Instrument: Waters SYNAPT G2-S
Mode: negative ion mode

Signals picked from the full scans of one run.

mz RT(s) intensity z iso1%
233.971 622 1.4e3 - -
369.297 622 8.9e2 - -
397.200 622 7.1e2 - -
764.749 622 4.2e2 - -
808.818 622 3.9e2 - -
166.996 622 3.5e2 - -
691.525 622 3.4e2 - -
510.873 622 3.0e2 - -
166.955 622 2.9e2 - -
352.943 622 1.9e2 - -
503.228 622 1.9e2 - -
134.894 626 2.9e3 - -
308.914 626 4.9e2 - -
694.765 626 4.4e2 - -
206.937 626 3.7e2 - -
141.924 630 6.2e2 - -
458.861 630 5.4e2 - -
390.877 630 5.2e2 - -
206.988 630 3.9e2 - -
628.779 630 3.1e2 - -
460.860 630 2.9e2 - -
814.678 630 2.5e2 - -
444.890 630 2.3e2 - -
841.767 630 1.8e2 - -
341.002 630 1.4e2 - -
655.411 635 8.7e2 - -
265.902 635 8.5e2 - -
220.953 635 7.2e2 - -
710.741 635 5.4e2 - -
402.906 635 3.5e2 - -
822.701 635 2.6e2 - -
455.182 635 2.0e2 - -
804.726 638 6.8e2 - -
196.024 638 5.8e2 - -
600.776 638 3.1e2 - -
798.705 638 3.0e2 - -
758.805 638 2.7e2 - -
401.909 638 2.4e2 - -
688.821 642 1.2e3 - -
128.928 642 1.2e3 - -
840.767 642 6.4e2 - -
234.971 642 4.3e2 - -
516.810 642 3.7e2 - -
129.976 642 2.7e2 - -
544.820 642 2.6e2 - -
586.796 642 2.3e2 - -
673.310 642 2.2e2 - -
183.005 642 2.2e2 - -
318.948 642 2.0e2 - -
605.864 642 1.8e2 - -
756.807 646 8.3e2 - -
626.782 646 4.8e2 - -
209.079 646 3.9e2 - -
752.721 646 3.8e2 - -
344.187 646 3.2e2 - -
652.772 646 2.8e2 - -
139.003 646 2.4e2 - -
136.862 646 2.1e2 - -
256.902 646 2.0e2 - -
754.717 646 1.8e2 - -
353.196 650 1.8e3 - -
772.781 650 8.3e2 - -
756.812 650 7.4e2 - -
369.172 650 3.4e2 - -
726.709 650 2.5e2 - -
228.978 650 2.4e2 - -
274.974 650 2.3e2 - -
342.142 650 1.6e2 - -
652.783 654 6.5e2 - -
542.822 654 6.4e2 - -
469.277 654 3.9e2 - -
596.831 654 3.1e2 - -
578.860 654 3.0e2 - -
848.708 654 2.2e2 - -
474.179 654 1.6e2 - -
436.901 654 1.5e2 - -
834.552 658 2.9e3 1 37
824.792 658 5.2e2 - -
225.022 658 3.1e2 - -
201.988 658 3.1e2 - -
770.501 658 2.8e2 - -
622.842 658 2.5e2 - -
339.123 658 2.1e2 - -
730.803 658 2.0e2 - -
216.981 658 1.9e2 - -
278.971 658 1.8e2 - -
474.835 663 6.9e2 - -
762.752 663 5.8e2 - -
694.767 663 5.4e2 - -
706.792 663 4.4e2 - -
233.154 663 4.0e2 - -
830.738 663 3.5e2 - -
213.037 663 2.7e2 - -
154.996 663 2.7e2 - -
280.988 663 2.2e2 - -
453.919 663 1.4e2 - -
237.943 666 3.9e2 - -
670.756 666 3.6e2 - -
354.201 666 3.5e2 - -
195.064 666 2.4e2 - -
172.990 666 2.3e2 - -
512.916 666 2.1e2 - -
181.976 666 2.0e2 - -
788.754 670 8.6e2 - -
473.175 670 5.2e2 - -
502.836 670 4.9e2 - -
805.528 670 2.6e2 - -
600.769 670 2.4e2 - -
289.971 670 1.9e2 - -
302.968 670 1.8e2 - -
335.046 670 1.7e2 - -
505.180 674 8.5e2 - -
364.867 674 3.8e2 - -
780.721 674 3.4e2 - -
479.177 674 3.2e2 - -
516.815 674 3.2e2 - -
181.001 674 2.5e2 - -
692.529 674 2.5e2 - -
842.768 674 2.2e2 - -
625.179 678 4.7e2 1 43
251.049 678 3.0e2 - -
145.930 678 2.9e2 - -
657.126 678 2.7e2 - -
730.711 678 2.6e2 - -
201.111 678 2.3e2 - -
139.000 678 1.8e2 - -
451.195 682 1.9e3 1 29
826.542 682 8.6e2 - -
573.166 682 4.6e2 - -
677.424 682 3.2e2 - -
709.133 682 2.5e2 - -
212.001 682 2.4e2 - -
125.928 682 2.3e2 - -
225.112 682 2.1e2 - -
262.975 682 2.1e2 - -
693.165 682 2.0e2 - -
776.546 686 2.4e3 1 70
491.352 686 1.6e3 - -
265.106 686 1.1e3 - -
277.142 686 3.0e2 - -
489.148 686 2.7e2 - -
725.110 686 2.1e2 - -
461.262 686 1.6e2 - -
557.193 691 8.0e2 - -
506.182 691 2.7e2 - -
122.033 691 2.5e2 - -
438.219 691 1.8e2 - -
641.153 694 4.4e2 - -
706.799 694 3.6e2 - -
469.893 694 2.6e2 - -
218.987 694 2.5e2 - -
172.957 694 2.1e2 - -
803.555 694 2.0e2 - -
173.081 694 1.7e2 - -
492.354 698 6.7e2 - -
263.056 698 3.5e2 - -
386.161 698 3.3e2 - -
490.808 698 3.1e2 - -
197.991 698 2.9e2 - -
135.046 698 2.6e2 - -
318.945 698 1.9e2 - -
402.902 702 4.2e2 - -
255.231 702 2.9e2 - -
169.011 702 2.0e2 - -
299.256 702 1.5e2 - -
350.001 702 1.5e2 - -
353.138 706 9.1e2 - -
812.565 706 4.6e2 - -
418.873 706 3.4e2 - -
691.519 706 2.4e2 - -
678.787 706 2.4e2 - -
225.955 706 2.3e2 - -
353.159 706 1.8e2 - -
288.988 706 1.8e2 - -
142.927 706 1.5e2 - -
705.799 710 2.7e2 - -
419.250 710 2.2e2 - -
145.050 710 2.2e2 - -
475.179 710 2.0e2 - -
242.995 710 1.4e2 - -
164.034 710 1.3e2 - -
397.222 714 8.2e2 1 20
385.159 714 7.9e2 - -
584.795 714 7.5e2 - -
257.046 714 2.8e2 - -
848.712 714 2.5e2 - -
489.151 714 2.3e2 - -
810.673 714 2.2e2 - -
321.040 714 2.0e2 - -
655.411 714 2.0e2 - -
361.163 719 8.1e2 - -
437.215 719 7.2e2 - -
465.298 719 3.9e2 - -
796.690 719 2.3e2 - -
221.955 719 2.1e2 - -
100.926 719 2.0e2 - -
224.001 719 1.9e2 - -
309.098 722 9.9e2 - -
395.242 722 5.2e2 - -
469.896 722 3.8e2 - -
